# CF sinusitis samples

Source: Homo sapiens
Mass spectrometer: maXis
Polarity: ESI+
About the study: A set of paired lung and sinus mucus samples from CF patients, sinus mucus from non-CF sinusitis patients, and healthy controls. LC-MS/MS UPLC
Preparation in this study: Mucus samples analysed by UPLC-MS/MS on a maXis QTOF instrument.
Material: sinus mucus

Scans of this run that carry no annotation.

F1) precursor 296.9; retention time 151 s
mass=216.1, height=40.7
mass=223.4, height=40.2
mass=231.9, height=39.2
mass=233.9, height=39.2
mass=234.9, height=41.3
mass=239.9, height=39.7
mass=242.9, height=48.1
mass=248.9, height=46.0
mass=260.9, height=40.2
mass=296.9, height=100.0

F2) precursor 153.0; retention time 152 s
mass=101.0, height=31.4
mass=106.0, height=23.5
mass=116.9, height=100.0
mass=118.9, height=29.4
mass=125.9, height=31.4
mass=130.0, height=27.9
mass=134.9, height=29.9
mass=135.0, height=27.9
mass=136.1, height=23.5
mass=153.0, height=48.0

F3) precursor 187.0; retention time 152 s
mass=116.0, height=52.8
mass=125.0, height=63.4
mass=125.5, height=50.4
mass=134.5, height=57.7
mass=134.9, height=99.2
mass=135.0, height=75.6
mass=144.0, height=100.0
mass=145.0, height=59.3
mass=162.0, height=55.3
mass=177.0, height=72.4

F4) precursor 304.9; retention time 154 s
mass=207.0, height=34.7
mass=212.9, height=49.0
mass=215.9, height=40.8
mass=217.4, height=33.2
mass=227.9, height=100.0
mass=237.9, height=46.9
mass=245.9, height=43.9
mass=260.9, height=33.2
mass=263.9, height=100.0
mass=270.9, height=38.8

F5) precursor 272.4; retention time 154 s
mass=118.0, height=78.4
mass=158.9, height=100.0
mass=174.9, height=56.8
mass=212.9, height=60.0
mass=213.9, height=61.6
mass=231.9, height=57.6
mass=240.4, height=57.6
mass=242.9, height=68.0
mass=260.9, height=61.6
mass=269.9, height=65.6

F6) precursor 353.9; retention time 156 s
mass=158.9, height=100.0
mass=180.9, height=64.4
mass=260.9, height=70.5
mass=265.9, height=76.5
mass=268.9, height=63.5
mass=276.9, height=65.2
mass=288.9, height=61.7
mass=309.9, height=71.3
mass=312.9, height=85.2
mass=327.9, height=64.4

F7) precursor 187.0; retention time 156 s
mass=107.0, height=47.7
mass=117.0, height=48.3
mass=128.9, height=47.0
mass=132.0, height=55.0
mass=141.0, height=69.1
mass=153.5, height=54.3
mass=156.0, height=94.6
mass=157.0, height=59.1
mass=169.0, height=47.7
mass=177.0, height=100.0

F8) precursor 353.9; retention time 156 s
mass=165.0, height=69.4
mass=165.1, height=58.7
mass=217.4, height=60.4
mass=236.5, height=66.9
mass=237.9, height=64.5
mass=240.9, height=100.0
mass=248.9, height=95.0
mass=249.9, height=71.1
mass=264.9, height=63.6
mass=294.9, height=59.5

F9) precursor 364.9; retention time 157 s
mass=169.1, height=73.7
mass=199.1, height=54.5
mass=206.6, height=54.5
mass=244.2, height=69.2
mass=246.9, height=48.1
mass=289.7, height=47.4
mass=297.8, height=48.1
mass=305.9, height=100.0
mass=321.9, height=46.8
mass=334.4, height=44.9

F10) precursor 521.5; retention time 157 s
mass=361.8, height=47.8
mass=366.2, height=47.1
mass=378.0, height=56.6
mass=378.9, height=66.2
mass=388.9, height=44.8
mass=395.5, height=100.0
mass=399.1, height=46.3
mass=407.8, height=56.6
mass=413.6, height=51.5
mass=418.4, height=45.6

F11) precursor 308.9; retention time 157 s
mass=125.1, height=59.3
mass=203.9, height=58.5
mass=225.9, height=59.3
mass=228.9, height=64.2
mass=229.9, height=58.5
mass=230.9, height=100.0
mass=251.9, height=91.1
mass=265.9, height=65.9
mass=272.9, height=71.5
mass=290.9, height=60.2

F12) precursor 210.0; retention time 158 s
mass=107.0, height=65.0
mass=116.0, height=43.0
mass=122.9, height=55.7
mass=125.0, height=73.8
mass=134.0, height=81.8
mass=141.0, height=100.0
mass=143.0, height=88.6
mass=143.5, height=43.9
mass=159.0, height=35.0
mass=186.9, height=45.1

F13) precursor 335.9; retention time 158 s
mass=140.1, height=40.7
mass=202.9, height=42.9
mass=213.9, height=48.0
mass=231.0, height=39.6
mass=258.9, height=62.2
mass=275.9, height=42.4
mass=276.9, height=100.0
mass=294.9, height=61.0
mass=300.4, height=39.6
mass=328.9, height=41.2

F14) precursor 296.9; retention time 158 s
mass=120.1, height=39.9
mass=124.1, height=48.1
mass=187.9, height=42.6
mass=198.9, height=40.4
mass=222.1, height=43.7
mass=223.9, height=62.3
mass=231.9, height=40.4
mass=233.0, height=42.1
mass=278.9, height=100.0
mass=296.9, height=66.7

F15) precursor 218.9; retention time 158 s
mass=102.0, height=100.0
mass=116.9, height=48.7
mass=134.9, height=44.0
mass=142.0, height=52.7
mass=143.0, height=38.7
mass=171.0, height=41.3
mass=182.9, height=42.7
mass=193.9, height=40.7
mass=194.0, height=40.0
mass=209.9, height=40.7

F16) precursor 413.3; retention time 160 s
mass=277.1, height=74.3
mass=302.9, height=66.3
mass=351.9, height=53.1
mass=352.9, height=52.6
mass=368.9, height=54.8
mass=370.9, height=100.0
mass=371.9, height=64.6
mass=372.9, height=58.3
mass=388.9, height=53.7
mass=413.3, height=66.8

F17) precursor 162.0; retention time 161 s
mass=102.0, height=18.1
mass=107.0, height=30.8
mass=116.0, height=15.9
mass=116.9, height=22.3
mass=125.0, height=40.6
mass=129.0, height=15.4
mass=134.0, height=100.0
mass=134.9, height=17.6
mass=143.0, height=31.1
mass=150.0, height=16.4

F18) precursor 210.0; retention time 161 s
mass=54.7, height=26.6
mass=98.0, height=64.6
mass=118.9, height=41.1
mass=122.9, height=31.9
mass=125.0, height=43.6
mass=134.0, height=100.0
mass=141.0, height=46.1
mass=143.0, height=45.8
mass=177.0, height=99.7
mass=194.9, height=34.7

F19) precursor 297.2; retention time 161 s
mass=120.1, height=100.0
mass=140.5, height=34.1
mass=147.1, height=34.1
mass=205.5, height=32.3
mass=214.9, height=46.9
mass=227.0, height=42.9
mass=230.9, height=35.8
mass=245.4, height=32.7
mass=248.2, height=53.1
mass=296.9, height=81.4

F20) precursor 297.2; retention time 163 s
mass=120.1, height=100.0
mass=130.1, height=55.9
mass=175.1, height=60.5
mass=214.9, height=53.3
mass=233.9, height=50.0
mass=260.9, height=62.5
mass=269.9, height=49.3
mass=278.9, height=50.0
mass=279.9, height=49.3
mass=280.9, height=49.3

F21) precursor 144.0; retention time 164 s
mass=89.0, height=36.4
mass=98.0, height=34.0
mass=116.9, height=35.2
mass=122.0, height=16.7
mass=125.8, height=18.5
mass=134.0, height=100.0
mass=134.9, height=31.5
mass=137.0, height=34.0
mass=138.9, height=25.3
mass=144.3, height=18.5

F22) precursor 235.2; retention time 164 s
mass=136.0, height=43.9
mass=167.9, height=46.5
mass=182.9, height=65.0
mass=197.0, height=44.6
mass=198.9, height=70.7
mass=200.9, height=100.0
mass=204.4, height=51.0
mass=217.9, height=53.5
mass=218.9, height=46.5
mass=221.0, height=43.9

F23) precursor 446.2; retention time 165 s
mass=130.1, height=39.2
mass=185.2, height=96.2
mass=213.2, height=75.6
mass=287.6, height=58.1
mass=291.2, height=52.0
mass=331.2, height=39.5
mass=404.2, height=100.0
mass=404.7, height=66.8
mass=410.2, height=33.2
mass=419.2, height=58.1

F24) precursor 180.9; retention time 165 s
mass=89.0, height=54.8
mass=98.0, height=54.8
mass=131.0, height=51.6
mass=134.9, height=85.7
mass=139.0, height=52.4
mass=141.0, height=78.6
mass=157.0, height=74.6
mass=159.0, height=100.0
mass=173.0, height=57.1
mass=173.9, height=53.2

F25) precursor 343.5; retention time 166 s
mass=164.1, height=100.0
mass=207.1, height=89.5
mass=213.9, height=65.8
mass=224.1, height=64.9
mass=256.1, height=71.9
mass=256.9, height=67.5
mass=261.9, height=96.5
mass=265.9, height=71.0
mass=282.3, height=66.7
mass=300.4, height=75.4

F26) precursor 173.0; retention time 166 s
mass=107.0, height=88.2
mass=118.9, height=37.7
mass=125.0, height=81.6
mass=134.0, height=87.7
mass=134.9, height=70.8
mass=139.0, height=100.0
mass=143.0, height=38.2
mass=150.0, height=54.7
mass=153.0, height=39.2
mass=157.0, height=78.8

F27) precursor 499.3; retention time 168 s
mass=185.2, height=71.9
mass=213.2, height=79.2
mass=293.2, height=64.6
mass=300.2, height=76.0
mass=457.2, height=60.9
mass=465.6, height=69.3
mass=469.6, height=59.9
mass=475.3, height=100.0
mass=475.8, height=88.0
mass=490.8, height=83.3

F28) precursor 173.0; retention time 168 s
mass=107.0, height=31.5
mass=132.0, height=84.7
mass=134.0, height=87.3
mass=134.9, height=100.0
mass=135.9, height=34.9
mass=139.0, height=44.3
mass=143.0, height=49.4
mass=150.0, height=50.6
mass=157.0, height=74.0
mass=173.0, height=31.5

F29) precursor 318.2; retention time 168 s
mass=110.1, height=62.8
mass=129.1, height=52.5
mass=130.1, height=53.4
mass=135.1, height=38.7
mass=147.1, height=50.0
mass=166.1, height=41.3
mass=220.1, height=42.2
mass=223.2, height=50.6
mass=230.9, height=39.1
mass=237.1, height=100.0

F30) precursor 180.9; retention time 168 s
mass=102.0, height=78.3
mass=103.0, height=41.4
mass=112.4, height=38.8
mass=116.9, height=66.9
mass=121.0, height=58.6
mass=134.9, height=51.0
mass=135.9, height=44.6
mass=141.0, height=100.0
mass=151.0, height=47.1
mass=177.0, height=76.4

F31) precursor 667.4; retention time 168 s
mass=625.4, height=56.6
mass=625.9, height=57.8
mass=640.4, height=50.0
mass=640.8, height=45.2
mass=641.4, height=53.6
mass=649.8, height=45.8
mass=658.4, height=100.0
mass=658.9, height=87.9
mass=667.4, height=59.6
mass=667.4, height=46.4

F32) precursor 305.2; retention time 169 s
mass=151.1, height=14.6
mass=169.1, height=16.0
mass=185.1, height=13.6
mass=198.9, height=17.9
mass=201.1, height=13.4
mass=211.9, height=13.8
mass=231.4, height=13.4
mass=263.9, height=21.9
mass=267.9, height=15.8
mass=305.2, height=100.0

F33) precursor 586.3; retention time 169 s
mass=185.2, height=26.3
mass=213.2, height=20.8
mass=352.3, height=13.5
mass=387.5, height=12.4
mass=463.7, height=12.3
mass=480.3, height=50.1
mass=481.3, height=13.1
mass=521.6, height=12.8
mass=536.8, height=13.3
mass=586.3, height=100.0

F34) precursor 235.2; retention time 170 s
mass=105.1, height=55.6
mass=134.1, height=100.0
mass=158.9, height=60.3
mass=168.9, height=65.6
mass=198.9, height=54.3
mass=200.9, height=100.0
mass=201.4, height=51.0
mass=216.9, height=53.0
mass=218.9, height=70.2
mass=234.9, height=75.5

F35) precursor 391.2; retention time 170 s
mass=147.1, height=54.3
mass=157.1, height=52.6
mass=185.2, height=98.3
mass=246.2, height=71.4
mass=256.1, height=54.8
mass=290.9, height=59.4
mass=294.9, height=100.0
mass=315.2, height=53.1
mass=345.2, height=62.8
mass=368.9, height=55.4

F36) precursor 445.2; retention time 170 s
mass=185.2, height=100.0
mass=213.2, height=47.6
mass=263.2, height=46.5
mass=295.2, height=45.4
mass=318.9, height=44.9
mass=352.7, height=44.3
mass=366.4, height=44.3
mass=395.2, height=47.0
mass=399.7, height=44.9
mass=436.8, height=44.9

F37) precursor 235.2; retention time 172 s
mass=86.1, height=78.3
mass=105.1, height=43.9
mass=134.1, height=100.0
mass=134.9, height=37.5
mass=164.9, height=58.8
mass=167.9, height=37.5
mass=198.9, height=40.3
mass=200.9, height=53.4
mass=216.9, height=52.5
mass=235.0, height=64.3

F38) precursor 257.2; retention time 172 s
mass=136.9, height=35.2
mass=200.9, height=69.0
mass=200.9, height=33.8
mass=208.4, height=36.6
mass=216.9, height=44.4
mass=218.9, height=56.0
mass=230.9, height=45.8
mass=234.9, height=53.2
mass=237.0, height=100.0
mass=253.0, height=38.0

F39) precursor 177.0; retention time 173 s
mass=97.9, height=33.1
mass=121.0, height=32.3
mass=122.9, height=100.0
mass=139.0, height=40.9
mass=141.0, height=41.7
mass=151.0, height=38.2
mass=157.0, height=34.3
mass=159.0, height=38.6
mass=175.0, height=64.2
mass=177.0, height=58.3

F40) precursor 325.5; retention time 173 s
mass=141.1, height=73.6
mass=153.1, height=45.3
mass=204.1, height=75.5
mass=240.1, height=44.7
mass=242.0, height=47.2
mass=244.9, height=81.7
mass=250.2, height=53.5
mass=262.9, height=100.0
mass=273.1, height=47.8
mass=289.4, height=50.9

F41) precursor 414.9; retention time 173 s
mass=120.1, height=75.0
mass=185.2, height=70.0
mass=195.1, height=74.3
mass=328.2, height=52.9
mass=338.6, height=55.7
mass=338.9, height=50.7
mass=350.2, height=54.3
mass=362.8, height=61.4
mass=388.9, height=82.1
mass=413.3, height=100.0

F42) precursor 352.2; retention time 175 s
mass=116.1, height=82.6
mass=212.9, height=65.2
mass=230.9, height=100.0
mass=260.9, height=87.0
mass=264.9, height=66.9
mass=266.1, height=68.7
mass=312.9, height=73.9
mass=321.4, height=82.6
mass=330.9, height=79.2
mass=350.2, height=88.7

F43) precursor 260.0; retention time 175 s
mass=134.0, height=33.9
mass=153.0, height=38.3
mass=176.4, height=31.1
mass=181.4, height=31.4
mass=198.9, height=39.1
mass=200.9, height=78.2
mass=212.9, height=43.1
mass=218.9, height=75.0
mass=220.9, height=40.3
mass=236.9, height=100.0

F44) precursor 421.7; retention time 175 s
mass=129.1, height=100.0
mass=130.1, height=45.6
mass=231.1, height=45.6
mass=289.4, height=43.8
mass=317.9, height=46.8
mass=337.7, height=45.6
mass=339.7, height=42.6
mass=343.9, height=43.2
mass=357.2, height=45.0
mass=375.2, height=53.3

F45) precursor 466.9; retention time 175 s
mass=199.1, height=69.7
mass=318.2, height=57.9
mass=332.9, height=62.1
mass=348.9, height=52.4
mass=350.9, height=56.5
mass=357.7, height=59.3
mass=370.9, height=100.0
mass=378.2, height=62.1
mass=388.9, height=91.7
mass=400.2, height=52.4

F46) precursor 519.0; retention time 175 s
mass=368.5, height=42.8
mass=374.9, height=43.9
mass=429.9, height=53.2
mass=432.5, height=42.2
mass=442.5, height=42.2
mass=451.5, height=63.6
mass=458.2, height=43.4
mass=459.8, height=48.6
mass=498.5, height=100.0
mass=511.7, height=43.9

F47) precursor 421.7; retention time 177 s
mass=129.1, height=98.8
mass=255.2, height=80.2
mass=288.7, height=94.2
mass=288.9, height=83.7
mass=297.9, height=81.4
mass=323.1, height=100.0
mass=331.2, height=84.9
mass=359.7, height=84.9
mass=362.9, height=97.7
mass=408.7, height=89.6

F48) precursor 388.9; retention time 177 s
mass=169.1, height=49.3
mass=272.9, height=57.5
mass=276.9, height=49.3
mass=281.9, height=57.5
mass=284.9, height=49.3
mass=301.1, height=57.5
mass=301.9, height=53.4
mass=328.4, height=68.5
mass=329.9, height=56.2
mass=340.1, height=100.0

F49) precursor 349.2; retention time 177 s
mass=110.1, height=10.4
mass=192.6, height=6.0
mass=194.9, height=8.5
mass=254.1, height=6.6
mass=255.9, height=10.4
mass=260.9, height=10.6
mass=289.9, height=6.2
mass=302.4, height=6.8
mass=302.9, height=6.0
mass=349.2, height=100.0

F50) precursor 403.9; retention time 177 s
mass=180.1, height=56.8
mass=237.1, height=90.3
mass=240.1, height=100.0
mass=258.1, height=78.7
mass=277.5, height=53.6
mass=316.4, height=50.3
mass=317.9, height=54.2
mass=340.0, height=49.7
mass=342.4, height=49.7
mass=377.1, height=76.1

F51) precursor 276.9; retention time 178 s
mass=116.9, height=46.7
mass=118.9, height=43.7
mass=134.9, height=100.0
mass=153.0, height=67.1
mass=201.9, height=43.7
mass=212.9, height=77.2
mass=219.4, height=43.1
mass=222.0, height=58.7
mass=230.2, height=47.9
mass=254.9, height=50.9

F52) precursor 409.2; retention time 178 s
mass=162.0, height=37.9
mass=215.1, height=36.9
mass=294.4, height=39.4
mass=300.5, height=39.4
mass=316.9, height=38.9
mass=321.9, height=38.4
mass=352.9, height=52.5
mass=368.9, height=52.0
mass=379.9, height=35.9
mass=391.2, height=100.0

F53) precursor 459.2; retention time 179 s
mass=147.1, height=51.2
mass=159.1, height=72.3
mass=169.1, height=47.9
mass=295.2, height=60.5
mass=333.2, height=73.7
mass=339.2, height=46.9
mass=400.7, height=74.2
mass=401.2, height=100.0
mass=417.2, height=53.5
mass=441.2, height=63.4

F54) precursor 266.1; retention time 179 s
mass=182.9, height=42.3
mass=191.9, height=37.7
mass=194.9, height=38.9
mass=195.1, height=100.0
mass=196.1, height=53.1
mass=212.9, height=42.8
mass=231.4, height=57.7
mass=231.9, height=40.6
mass=232.9, height=38.3
mass=243.9, height=40.0

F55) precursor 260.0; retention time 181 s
mass=116.0, height=40.6
mass=125.0, height=78.3
mass=175.0, height=28.3
mass=182.9, height=28.3
mass=194.9, height=39.1
mass=200.9, height=83.7
mass=218.9, height=58.7
mass=236.9, height=83.0
mass=248.9, height=42.4
mass=255.0, height=100.0

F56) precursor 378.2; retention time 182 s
mass=159.1, height=62.9
mass=169.1, height=51.0
mass=227.1, height=77.3
mass=276.9, height=57.7
mass=280.2, height=62.9
mass=324.2, height=44.8
mass=328.7, height=100.0
mass=333.2, height=76.3
mass=334.2, height=46.4
mass=344.4, height=40.7

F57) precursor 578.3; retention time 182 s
mass=294.2, height=100.0
mass=297.2, height=61.6
mass=355.9, height=75.0
mass=394.2, height=62.5
mass=425.1, height=66.9
mass=433.3, height=60.7
mass=434.4, height=59.8
mass=533.8, height=58.9
mass=560.6, height=71.4
mass=563.3, height=74.1

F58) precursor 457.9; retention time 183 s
mass=114.1, height=93.9
mass=129.1, height=100.0
mass=147.1, height=64.8
mass=359.9, height=50.3
mass=361.3, height=48.5
mass=369.2, height=54.0
mass=396.9, height=50.9
mass=397.7, height=72.7
mass=418.5, height=47.9
mass=430.2, height=70.3

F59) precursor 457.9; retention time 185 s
mass=120.1, height=100.0
mass=216.1, height=70.4
mass=275.5, height=68.5
mass=285.5, height=75.9
mass=292.9, height=70.4
mass=329.2, height=74.1
mass=397.2, height=65.7
mass=406.7, height=66.7
mass=417.9, height=69.4
mass=441.2, height=65.7

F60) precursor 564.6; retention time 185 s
mass=280.1, height=42.0
mass=337.2, height=40.7
mass=388.9, height=100.0
mass=390.9, height=43.8
mass=418.8, height=42.0
mass=437.2, height=50.6
mass=450.3, height=45.7
mass=471.3, height=62.9
mass=477.8, height=67.3
mass=499.0, height=47.5

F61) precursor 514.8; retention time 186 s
mass=216.1, height=61.7
mass=432.5, height=66.7
mass=437.3, height=75.3
mass=438.7, height=64.2
mass=445.8, height=68.5
mass=446.3, height=67.3
mass=454.8, height=100.0
mass=455.3, height=90.1
mass=487.8, height=58.0
mass=488.3, height=66.1

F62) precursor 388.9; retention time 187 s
mass=163.2, height=52.6
mass=246.4, height=54.8
mass=259.4, height=65.2
mass=276.9, height=60.7
mass=292.9, height=100.0
mass=312.9, height=82.2
mass=316.9, height=62.2
mass=320.9, height=71.1
mass=352.8, height=66.7
mass=366.2, height=54.1

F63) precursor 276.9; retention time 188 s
mass=116.9, height=91.7
mass=134.9, height=87.1
mass=135.1, height=60.2
mass=144.0, height=60.2
mass=153.0, height=87.1
mass=159.9, height=60.2
mass=215.9, height=61.1
mass=216.9, height=100.0
mass=239.9, height=67.6
mass=244.9, height=62.9

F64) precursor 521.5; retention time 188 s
mass=272.0, height=61.5
mass=346.2, height=59.0
mass=394.8, height=59.8
mass=397.9, height=100.0
mass=398.5, height=67.5
mass=422.9, height=58.1
mass=428.3, height=69.2
mass=442.6, height=77.8
mass=480.5, height=100.0
mass=494.3, height=62.4

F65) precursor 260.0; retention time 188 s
mass=98.0, height=26.8
mass=143.0, height=25.3
mass=182.9, height=39.1
mass=191.9, height=49.8
mass=200.9, height=43.3
mass=212.9, height=31.4
mass=216.9, height=34.5
mass=231.9, height=25.7
mass=234.9, height=68.2
mass=236.9, height=100.0

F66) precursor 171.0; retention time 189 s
mass=116.0, height=33.5
mass=116.9, height=89.4
mass=117.9, height=36.5
mass=126.0, height=38.2
mass=127.9, height=37.1
mass=129.1, height=31.8
mass=134.0, height=100.0
mass=134.9, height=84.7
mass=145.5, height=35.9
mass=171.0, height=51.2

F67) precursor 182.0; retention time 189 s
mass=98.0, height=87.9
mass=102.0, height=81.5
mass=107.0, height=43.3
mass=116.9, height=63.8
mass=134.0, height=90.8
mass=134.9, height=100.0
mass=141.0, height=47.5
mass=143.0, height=45.4
mass=164.0, height=44.0
mass=169.0, height=46.1

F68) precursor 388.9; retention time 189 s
mass=110.1, height=100.0
mass=154.1, height=72.0
mass=223.0, height=65.2
mass=223.9, height=63.6
mass=240.6, height=63.6
mass=250.2, height=94.9
mass=274.9, height=71.2
mass=292.9, height=83.1
mass=318.1, height=64.4
mass=370.9, height=77.1

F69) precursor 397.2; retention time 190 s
mass=120.1, height=100.0
mass=147.1, height=40.9
mass=173.1, height=67.2
mass=199.1, height=55.0
mass=223.6, height=56.5
mass=248.2, height=90.9
mass=264.1, height=72.2
mass=282.1, height=59.1
mass=336.9, height=41.4
mass=369.9, height=40.4

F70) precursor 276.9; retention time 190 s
mass=120.1, height=53.2
mass=134.9, height=100.0
mass=158.9, height=37.4
mass=159.5, height=28.3
mass=165.6, height=28.3
mass=171.0, height=39.4
mass=183.9, height=62.2
mass=207.4, height=31.1
mass=235.0, height=33.1
mass=268.9, height=29.1

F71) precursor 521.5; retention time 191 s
mass=367.5, height=64.6
mass=369.2, height=61.1
mass=374.4, height=62.8
mass=387.0, height=62.8
mass=400.9, height=61.1
mass=421.4, height=65.5
mass=423.8, height=74.3
mass=442.2, height=71.7
mass=451.5, height=94.7
mass=521.3, height=100.0

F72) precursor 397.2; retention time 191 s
mass=120.1, height=69.1
mass=147.1, height=55.4
mass=173.1, height=100.0
mass=185.1, height=44.1
mass=187.1, height=52.9
mass=248.2, height=66.2
mass=272.9, height=59.8
mass=312.9, height=49.5
mass=312.9, height=46.6
mass=332.2, height=60.3

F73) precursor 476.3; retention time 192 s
mass=110.1, height=36.3
mass=133.1, height=100.0
mass=264.1, height=52.7
mass=292.2, height=28.7
mass=306.0, height=27.0
mass=307.0, height=30.8
mass=310.1, height=32.1
mass=320.4, height=28.3
mass=336.9, height=27.4
mass=382.4, height=27.4

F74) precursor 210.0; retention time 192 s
mass=98.0, height=28.9
mass=107.0, height=66.4
mass=122.9, height=37.1
mass=125.0, height=91.4
mass=125.5, height=27.3
mass=134.0, height=67.6
mass=141.0, height=100.0
mass=143.0, height=63.3
mass=159.0, height=66.0
mass=173.0, height=32.8

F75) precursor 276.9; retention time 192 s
mass=120.1, height=60.4
mass=134.9, height=100.0
mass=153.0, height=67.6
mass=162.9, height=57.1
mass=181.0, height=70.9
mass=185.5, height=42.8
mass=186.4, height=45.0
mass=200.9, height=48.9
mass=221.9, height=39.6
mass=222.4, height=46.1

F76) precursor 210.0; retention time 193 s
mass=98.0, height=54.7
mass=116.0, height=64.9
mass=116.9, height=56.1
mass=134.0, height=100.0
mass=134.5, height=50.9
mass=134.9, height=45.8
mass=139.0, height=50.9
mass=141.0, height=72.9
mass=143.0, height=94.4
mass=159.0, height=67.3

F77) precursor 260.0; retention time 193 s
mass=116.0, height=26.2
mass=138.9, height=27.4
mass=173.0, height=25.9
mass=175.0, height=29.3
mass=200.9, height=43.3
mass=212.9, height=37.3
mass=216.9, height=27.4
mass=218.9, height=54.0
mass=230.9, height=29.3
mass=236.9, height=100.0

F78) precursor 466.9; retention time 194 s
mass=121.1, height=34.7
mass=173.1, height=34.7
mass=291.9, height=38.3
mass=334.9, height=53.4
mass=352.9, height=100.0
mass=354.9, height=34.7
mass=362.1, height=48.7
mass=366.6, height=35.2
mass=390.3, height=39.9
mass=423.9, height=35.7

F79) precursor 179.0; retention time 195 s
mass=108.0, height=55.2
mass=118.1, height=62.1
mass=122.0, height=63.8
mass=122.9, height=100.0
mass=123.9, height=53.5
mass=124.9, height=56.9
mass=137.0, height=80.2
mass=141.0, height=93.9
mass=159.0, height=54.3
mass=175.0, height=65.5

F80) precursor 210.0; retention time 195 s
mass=116.0, height=44.2
mass=117.4, height=40.5
mass=122.9, height=41.4
mass=125.0, height=100.0
mass=134.0, height=70.7
mass=137.5, height=47.4
mass=141.0, height=53.0
mass=143.0, height=65.6
mass=159.0, height=62.3
mass=177.0, height=84.2

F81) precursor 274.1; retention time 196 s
mass=116.9, height=61.9
mass=154.5, height=60.1
mass=174.9, height=61.9
mass=177.4, height=64.6
mass=186.4, height=69.0
mass=194.9, height=76.1
mass=199.0, height=91.1
mass=211.0, height=100.0
mass=239.9, height=61.0
mass=251.9, height=59.3

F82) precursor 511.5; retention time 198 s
mass=110.1, height=60.7
mass=160.1, height=60.7
mass=349.5, height=66.7
mass=353.5, height=65.8
mass=369.6, height=57.3
mass=372.2, height=87.2
mass=380.5, height=57.3
mass=390.9, height=57.3
mass=417.3, height=100.0
mass=488.3, height=69.2

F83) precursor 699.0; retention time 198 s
mass=201.1, height=100.0
mass=219.1, height=62.4
mass=237.1, height=63.3
mass=265.1, height=98.1
mass=300.2, height=62.4
mass=518.3, height=67.9
mass=529.8, height=70.7
mass=563.3, height=64.2
mass=644.0, height=67.9
mass=699.0, height=78.9

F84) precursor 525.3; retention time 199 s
mass=110.1, height=30.7
mass=229.1, height=31.2
mass=277.2, height=31.6
mass=304.1, height=30.7
mass=355.1, height=30.7
mass=394.8, height=32.1
mass=410.8, height=35.8
mass=414.7, height=34.0
mass=432.1, height=38.6
mass=525.3, height=100.0

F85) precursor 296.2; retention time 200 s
mass=121.1, height=100.0
mass=153.0, height=62.1
mass=179.0, height=81.5
mass=198.9, height=75.9
mass=219.9, height=75.9
mass=221.9, height=66.7
mass=222.9, height=64.8
mass=253.0, height=69.4
mass=260.9, height=66.7
mass=271.4, height=70.4

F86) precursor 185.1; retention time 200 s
mass=98.0, height=49.6
mass=101.9, height=39.3
mass=107.0, height=51.9
mass=116.0, height=48.9
mass=118.9, height=32.3
mass=125.0, height=45.2
mass=134.0, height=100.0
mass=134.9, height=51.1
mass=143.0, height=46.3
mass=159.0, height=32.7

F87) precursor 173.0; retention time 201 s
mass=91.0, height=40.2
mass=116.0, height=46.4
mass=125.0, height=44.1
mass=132.0, height=49.2
mass=134.0, height=70.4
mass=134.9, height=54.2
mass=139.0, height=100.0
mass=150.0, height=52.5
mass=152.0, height=61.5
mass=157.0, height=55.3

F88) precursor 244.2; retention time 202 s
mass=175.7, height=30.7
mass=177.9, height=31.8
mass=185.1, height=29.2
mass=187.4, height=31.1
mass=199.2, height=32.2
mass=214.2, height=100.0
mass=214.7, height=51.3
mass=223.2, height=40.8
mass=228.0, height=31.1
mass=239.9, height=60.3

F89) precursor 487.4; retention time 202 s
mass=130.1, height=43.9
mass=262.0, height=41.2
mass=282.4, height=42.3
mass=294.9, height=69.8
mass=312.9, height=61.5
mass=368.9, height=40.1
mass=376.3, height=40.6
mass=445.3, height=40.1
mass=446.4, height=40.6
mass=487.4, height=100.0

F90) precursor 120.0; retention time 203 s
mass=58.7, height=4.4
mass=103.0, height=41.6
mass=103.1, height=39.4
mass=106.1, height=39.4
mass=116.9, height=35.8
mass=117.9, height=100.0

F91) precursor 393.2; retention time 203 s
mass=110.1, height=57.3
mass=120.1, height=100.0
mass=149.0, height=51.7
mass=254.9, height=46.6
mass=290.9, height=44.4
mass=297.9, height=43.8
mass=328.9, height=44.4
mass=332.9, height=48.9
mass=354.9, height=46.6
mass=356.9, height=57.9

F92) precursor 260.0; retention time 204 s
mass=134.0, height=47.9
mass=200.9, height=78.6
mass=216.9, height=47.9
mass=218.9, height=57.7
mass=234.9, height=72.2
mass=236.9, height=100.0
mass=237.9, height=36.3
mass=239.9, height=32.1
mass=253.0, height=51.7
mass=255.0, height=47.4

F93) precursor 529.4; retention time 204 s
mass=112.1, height=9.8
mass=358.3, height=14.0
mass=376.3, height=10.0
mass=400.3, height=5.4
mass=413.3, height=5.9
mass=418.3, height=6.5
mass=487.4, height=35.7
mass=488.4, height=10.5
mass=489.4, height=4.8
mass=529.4, height=100.0

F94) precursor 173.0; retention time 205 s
mass=107.0, height=75.0
mass=116.0, height=92.1
mass=116.9, height=45.4
mass=125.0, height=49.5
mass=134.9, height=45.4
mass=136.9, height=45.4
mass=138.9, height=51.9
mass=153.0, height=63.4
mass=157.0, height=100.0
mass=171.0, height=42.6

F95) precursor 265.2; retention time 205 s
mass=194.9, height=28.0
mass=198.2, height=52.2
mass=206.0, height=23.1
mass=207.2, height=20.2
mass=214.7, height=26.5
mass=235.2, height=100.0
mass=235.7, height=41.7
mass=244.2, height=58.1
mass=244.7, height=58.1
mass=265.2, height=27.3

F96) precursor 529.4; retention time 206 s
mass=154.1, height=30.5
mass=268.6, height=30.1
mass=359.3, height=32.2
mass=375.7, height=32.2
mass=413.2, height=29.2
mass=440.4, height=32.2
mass=441.2, height=32.2
mass=487.4, height=57.6
mass=509.0, height=33.9
mass=529.4, height=100.0

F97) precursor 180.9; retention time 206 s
mass=98.0, height=100.0
mass=98.0, height=46.9
mass=100.9, height=51.3
mass=105.1, height=46.0
mass=116.9, height=53.1
mass=134.9, height=95.6
mass=141.0, height=94.7
mass=155.9, height=46.9
mass=157.0, height=46.9
mass=159.0, height=62.0

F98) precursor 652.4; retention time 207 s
mass=131.1, height=25.1
mass=133.1, height=100.0
mass=175.1, height=25.4
mass=177.1, height=99.7
mass=221.1, height=54.6
mass=265.2, height=41.2
mass=444.1, height=24.7
mass=537.8, height=24.7
mass=550.8, height=25.4
mass=635.4, height=28.5

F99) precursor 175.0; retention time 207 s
mass=116.9, height=28.0
mass=118.9, height=25.4
mass=121.0, height=35.1
mass=122.9, height=28.0
mass=136.9, height=26.2
mass=139.0, height=100.0
mass=157.0, height=44.8
mass=158.0, height=39.1
mass=169.0, height=25.8
mass=175.0, height=56.2

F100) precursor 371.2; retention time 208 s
mass=181.0, height=100.0
mass=214.9, height=80.2
mass=300.4, height=80.2
mass=306.9, height=84.9
mass=316.9, height=91.5
mass=326.6, height=79.3
mass=331.9, height=91.5
mass=336.9, height=77.3
mass=340.2, height=91.5
mass=348.2, height=95.3
